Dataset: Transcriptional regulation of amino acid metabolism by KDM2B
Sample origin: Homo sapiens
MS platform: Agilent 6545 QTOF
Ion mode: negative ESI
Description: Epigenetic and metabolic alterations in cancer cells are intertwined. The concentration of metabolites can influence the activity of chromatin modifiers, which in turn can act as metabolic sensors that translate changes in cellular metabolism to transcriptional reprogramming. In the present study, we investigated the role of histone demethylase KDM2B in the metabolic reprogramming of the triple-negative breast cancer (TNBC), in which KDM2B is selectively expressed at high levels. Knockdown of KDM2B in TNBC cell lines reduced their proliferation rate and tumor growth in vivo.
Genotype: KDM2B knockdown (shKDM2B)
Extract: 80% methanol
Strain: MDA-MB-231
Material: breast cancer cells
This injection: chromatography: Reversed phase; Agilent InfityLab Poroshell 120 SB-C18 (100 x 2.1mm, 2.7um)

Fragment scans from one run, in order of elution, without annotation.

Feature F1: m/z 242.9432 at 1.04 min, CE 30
strong (>30%): 146.959 174.956
weak (<5%): 175.959

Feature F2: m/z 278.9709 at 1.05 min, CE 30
strong (>30%): 75.007 142.996
medium (5-30%): 112.985

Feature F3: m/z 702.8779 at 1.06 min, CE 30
strong (>30%): 158.978 226.966
medium (5-30%): 112.985 227.968 294.954
weak (<5%): 130.982 142.996 159.978 180.971 248.959

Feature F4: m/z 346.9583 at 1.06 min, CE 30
strong (>30%): 75.007 142.994
medium (5-30%): 112.984

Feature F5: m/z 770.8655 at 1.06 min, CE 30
strong (>30%): 158.978 226.966
medium (5-30%): 112.985 142.996 159.978 227.967 294.953
weak (<5%): 180.971 248.962 278.971 295.955

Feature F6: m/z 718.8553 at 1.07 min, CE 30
strong (>30%): 174.956 242.945 446.849
medium (5-30%): 112.984 158.978 226.966 310.928 378.856 514.832
weak (<5%): 102.955 142.994 180.971 248.962 294.953

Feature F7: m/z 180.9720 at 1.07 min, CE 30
strong (>30%): 112.985

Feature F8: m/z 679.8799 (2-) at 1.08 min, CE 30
strong (>30%): 112.985 412.882 480.875 548.863
medium (5-30%): 158.978 180.972 226.966 248.959 254.916 322.903 344.897 406.868 616.859 882.677

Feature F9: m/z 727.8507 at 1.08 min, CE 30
strong (>30%): 112.985
medium (5-30%): 180.972 248.959 322.904 390.891 452.804 458.878 470.816 526.861
weak (<5%): 113.988 114.989 384.821 494.826 712.795

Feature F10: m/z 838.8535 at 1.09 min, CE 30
strong (>30%): 112.984
medium (5-30%): 102.955 158.978 226.966 344.897 412.883 516.799 520.800 566.753 728.687

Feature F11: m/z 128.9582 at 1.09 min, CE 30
strong (>30%): 50.003 52.367 63.815 65.268 70.439 84.181 97.722 106.523 126.874

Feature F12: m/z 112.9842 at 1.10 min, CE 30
strong (>30%): 70.520 72.285

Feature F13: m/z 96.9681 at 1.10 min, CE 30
strong (>30%): 78.957
medium (5-30%): 96.968

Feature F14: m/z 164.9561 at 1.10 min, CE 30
strong (>30%): 96.968
medium (5-30%): 78.957

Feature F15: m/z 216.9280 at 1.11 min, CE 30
strong (>30%): 78.957 96.968
medium (5-30%): 198.916

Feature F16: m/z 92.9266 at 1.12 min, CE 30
strong (>30%): 92.927
weak (<5%): 72.103

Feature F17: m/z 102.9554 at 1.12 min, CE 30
strong (>30%): 52.528 66.582 74.961 90.183 93.825

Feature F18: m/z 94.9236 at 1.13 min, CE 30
strong (>30%): 94.924
weak (<5%): 51.832 53.346 63.463 88.930

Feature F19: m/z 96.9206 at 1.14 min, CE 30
strong (>30%): 78.957

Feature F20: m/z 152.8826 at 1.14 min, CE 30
strong (>30%): 92.927 94.924

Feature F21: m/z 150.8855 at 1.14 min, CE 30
strong (>30%): 92.927

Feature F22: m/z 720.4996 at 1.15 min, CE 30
strong (>30%): 92.927 94.924
medium (5-30%): 96.920 150.886 152.883 268.801 270.798 374.762 430.724 432.724 434.720 488.693 490.687 610.352

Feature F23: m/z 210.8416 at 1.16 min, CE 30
strong (>30%): 92.927 94.924
weak (<5%): 152.883

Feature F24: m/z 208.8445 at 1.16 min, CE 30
strong (>30%): 92.927
weak (<5%): 150.885

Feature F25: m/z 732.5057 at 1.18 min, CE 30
strong (>30%): 92.927 94.923
medium (5-30%): 96.920 150.885 152.882 208.844 210.842 266.806 268.801 270.798 430.724 432.724 490.687
weak (<5%): 434.720

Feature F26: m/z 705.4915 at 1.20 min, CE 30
strong (>30%): 92.927 94.923
medium (5-30%): 96.921 150.885 152.883 266.806 268.801 270.796 374.768 432.723 434.718 490.687 492.679 494.677

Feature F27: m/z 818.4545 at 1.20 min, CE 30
strong (>30%): 92.927 94.924 490.685
medium (5-30%): 150.886 210.842 266.806 268.801 270.798 430.724 432.724 434.720 488.693 548.644 550.635

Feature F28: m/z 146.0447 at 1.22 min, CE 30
strong (>30%): 102.055 128.034 146.045
medium (5-30%): 127.051

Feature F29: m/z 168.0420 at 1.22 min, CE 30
strong (>30%): 78.957
medium (5-30%): 94.923
weak (<5%): 92.927 100.039

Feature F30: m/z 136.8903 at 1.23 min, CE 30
strong (>30%): 78.957 136.891
weak (<5%): 69.969 99.924

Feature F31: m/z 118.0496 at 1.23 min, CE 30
strong (>30%): 72.007 74.023 118.049
medium (5-30%): 59.012 66.006 71.012 72.918 87.862

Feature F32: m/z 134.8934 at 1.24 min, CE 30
strong (>30%): 134.894
medium (5-30%): 75.007 96.968
weak (<5%): 50.897 72.992 78.957 99.924 117.019

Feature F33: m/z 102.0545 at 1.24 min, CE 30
strong (>30%): 102.054
medium (5-30%): 50.761 53.462 56.799 56.904 70.570 81.448 85.301 93.737

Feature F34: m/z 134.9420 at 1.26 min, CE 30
strong (>30%): 75.008 96.968
medium (5-30%): 59.936 72.992 78.957 87.007 89.023 94.013 94.983 101.044 117.017

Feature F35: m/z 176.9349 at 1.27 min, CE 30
strong (>30%): 78.957 158.925 176.935

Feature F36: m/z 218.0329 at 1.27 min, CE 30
strong (>30%): 78.957 96.968
medium (5-30%): 92.927 98.972 168.043 198.919
weak (<5%): 89.023 145.060

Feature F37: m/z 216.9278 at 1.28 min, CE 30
strong (>30%): 96.968
medium (5-30%): 78.957 198.918

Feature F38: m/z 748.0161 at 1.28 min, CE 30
strong (>30%): 78.957 92.927 238.912 262.909 402.002 424.974 444.004 585.049 628.061
medium (5-30%): 94.924 240.928 282.037 322.931 495.019

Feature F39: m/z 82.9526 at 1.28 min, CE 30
strong (>30%): 82.953
medium (5-30%): 66.958

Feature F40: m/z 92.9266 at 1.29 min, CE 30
strong (>30%): 92.927
weak (<5%): 70.716 70.824

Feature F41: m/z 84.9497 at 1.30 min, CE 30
strong (>30%): 84.950
weak (<5%): 68.955

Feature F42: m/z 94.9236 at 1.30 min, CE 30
strong (>30%): 94.924
weak (<5%): 71.980

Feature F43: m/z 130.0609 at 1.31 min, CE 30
strong (>30%): 88.039
medium (5-30%): 52.937 54.532 68.593 72.609 82.868

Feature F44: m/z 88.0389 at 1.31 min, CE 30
strong (>30%): 88.039
medium (5-30%): 52.978 54.320 76.763 85.164

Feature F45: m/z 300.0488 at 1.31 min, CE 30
strong (>30%): 78.957 96.968
medium (5-30%): 92.927 94.924 102.054 260.891 300.049
weak (<5%): 138.979 180.907

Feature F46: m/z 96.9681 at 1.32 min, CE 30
strong (>30%): 78.957
medium (5-30%): 96.968

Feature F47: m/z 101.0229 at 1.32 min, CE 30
strong (>30%): 59.012 71.012 73.028
medium (5-30%): 57.033

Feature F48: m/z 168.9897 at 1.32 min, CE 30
strong (>30%): 78.957
medium (5-30%): 94.924 96.968 168.989
weak (<5%): 88.039 92.927 134.864

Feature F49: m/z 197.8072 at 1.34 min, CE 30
strong (>30%): 162.838 197.808
medium (5-30%): 78.957 160.840

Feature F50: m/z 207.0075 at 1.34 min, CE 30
strong (>30%): 58.028 78.985 79.979 99.055 129.066 143.045 161.044 207.007
medium (5-30%): 63.961 70.028 73.028 97.039 157.862 159.860

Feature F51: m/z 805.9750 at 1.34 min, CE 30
strong (>30%): 92.926 94.923 262.910 322.847 364.860 503.950 628.063
medium (5-30%): 238.912 300.864 340.856 402.002 436.886 545.947 607.033

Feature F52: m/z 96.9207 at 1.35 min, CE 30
strong (>30%): 78.957

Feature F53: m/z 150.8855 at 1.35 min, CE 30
strong (>30%): 92.927
weak (<5%): 118.898

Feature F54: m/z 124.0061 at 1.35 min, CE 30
strong (>30%): 79.956 124.007
medium (5-30%): 72.915

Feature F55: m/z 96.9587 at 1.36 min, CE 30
strong (>30%): 78.957
medium (5-30%): 96.958

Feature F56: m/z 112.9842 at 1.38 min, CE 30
strong (>30%): 68.994
medium (5-30%): 72.107
weak (<5%): 85.027 112.984

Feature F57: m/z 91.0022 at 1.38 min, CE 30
strong (>30%): 70.203 72.992
medium (5-30%): 56.615 71.921 79.715

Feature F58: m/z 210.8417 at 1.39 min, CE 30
strong (>30%): 92.927 94.924
weak (<5%): 75.007 152.883

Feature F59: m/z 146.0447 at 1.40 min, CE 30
strong (>30%): 54.442 69.359 71.435 76.843 102.054 117.242 146.046

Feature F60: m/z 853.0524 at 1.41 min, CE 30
strong (>30%): 134.045 158.925 328.044 426.024
medium (5-30%): 78.957 408.009 427.026
weak (<5%): 272.958 290.969 346.054
